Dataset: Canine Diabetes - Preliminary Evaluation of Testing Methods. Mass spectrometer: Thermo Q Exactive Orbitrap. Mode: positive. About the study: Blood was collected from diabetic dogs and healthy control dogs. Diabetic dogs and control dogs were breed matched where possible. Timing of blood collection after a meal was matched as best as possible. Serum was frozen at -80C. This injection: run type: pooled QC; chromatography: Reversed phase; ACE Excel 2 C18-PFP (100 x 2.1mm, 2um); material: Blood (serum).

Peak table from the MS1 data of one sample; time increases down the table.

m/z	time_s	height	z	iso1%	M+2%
189.112	722	3.1e5	1	9	-
317.231	722	3.3e5	-	-	-
171.101	722	3.3e5	-	-	-
339.213	722	2.6e5	1	23	-
257.174	723	2.3e5	1	18	-
399.237	723	8.2e5	1	24	-
249.116	723	3.3e5	2	21	-
228.603	723	2.7e5	2	19	-
89.507	724	8.7e5	-	-	-
89.008	724	2.8e5	-	-	-
248.614	724	1.2e6	1	6	-
228.101	724	9.2e5	-	-	-
84.064	724	4.4e5	-	-	-
473.167	724	2.2e5	1	29	-
185.153	724	2.8e5	-	-	-
89.507	725	8.7e5	-	-	-
70.012	726	3.9e5	-	-	-
89.507	726	9.1e5	-	-	-
230.247	726	7.4e5	1	15	-
277.179	727	1.0e6	1	19	-
262.143	727	4.1e5	1	18	-
89.507	727	9.2e5	-	-	-
352.041	728	5.9e5	1	16	8
259.190	729	2.3e5	1	19	-
89.008	729	3.3e5	-	-	-
87.080	729	2.1e5	-	-	-
105.091	729	5.6e5	-	-	-
241.179	729	5.4e5	-	-	-
251.127	729	4.4e5	1	17	-
299.184	729	1.0e6	1	18	-
129.091	729	8.4e5	1	8	-
257.174	729	8.3e5	1	19	-
198.588	729	7.4e5	2	19	-
219.101	729	3.9e5	-	-	-
89.507	730	9.1e5	-	-	-
216.096	730	2.6e5	2	29	-
89.008	731	3.2e5	-	-	-
171.138	731	6.2e5	1	10	-
209.153	731	3.0e5	1	14	-
186.221	731	2.8e5	1	13	-
89.507	732	9.7e5	-	-	-
89.008	732	3.2e5	-	-	-
317.231	733	7.3e5	1	18	-
299.221	733	2.8e5	1	19	-
89.507	733	9.9e5	-	-	-
89.008	734	3.3e5	-	-	-
89.507	736	9.5e5	-	-	-
540.410	737	3.2e5	1	35	-
89.507	737	9.7e5	-	-	-
89.008	738	3.6e5	-	-	-
413.286	740	2.5e5	1	25	-
129.127	741	6.9e5	1	10	-
89.507	741	9.8e5	-	-	-
327.007	742	2.7e5	1	12	102
255.622	742	5.0e5	2	27	-
235.108	742	4.8e5	2	28	-
448.290	742	1.6e6	1	24	5
453.245	742	9.4e5	1	24	5
413.252	742	4.4e5	1	25	-
84.064	742	4.2e5	-	-	-
89.008	742	3.5e5	-	-	-
89.507	743	1.0e6	-	-	-
82.022	744	2.8e5	-	-	-
70.012	744	3.2e5	-	-	-
177.054	744	6.6e5	1	13	-
223.096	744	6.0e5	1	14	-
354.284	745	9.6e5	1	18	4
89.008	745	3.5e5	-	-	-
191.143	747	5.3e5	1	16	-
89.507	747	1.1e6	-	-	-
286.143	748	2.7e5	1	23	-
89.008	748	4.0e5	-	-	-
215.164	749	2.6e5	1	13	-
89.507	749	1.1e6	-	-	-
89.008	751	3.5e5	-	-	-
245.174	751	3.1e5	1	15	-
89.507	751	1.1e6	-	-	-
97.076	751	2.8e5	-	-	-
421.316	752	1.8e6	1	27	4
407.301	752	1.5e6	1	24	4
228.120	752	7.2e5	2	24	-
84.064	752	5.2e5	-	-	-
768.536	752	4.8e5	1	45	14
257.619	752	3.0e5	2	31	-
773.493	752	2.6e5	1	52	13
423.295	752	2.4e5	1	23	-
70.012	753	2.9e5	-	-	-
468.308	754	8.8e5	1	26	5
278.208	754	3.4e5	1	19	-
209.153	754	7.4e5	1	17	-
104.107	754	2.3e5	-	-	-
199.169	754	7.4e5	1	13	-
111.116	754	4.6e5	1	10	-
256.226	755	4.0e5	-	-	-
82.022	755	2.2e5	-	-	-
308.125	756	5.6e5	1	21	-
179.106	756	1.1e6	1	11	-
89.008	757	4.3e5	-	-	-
89.507	757	1.1e6	-	-	-
263.102	758	3.3e5	1	14	-
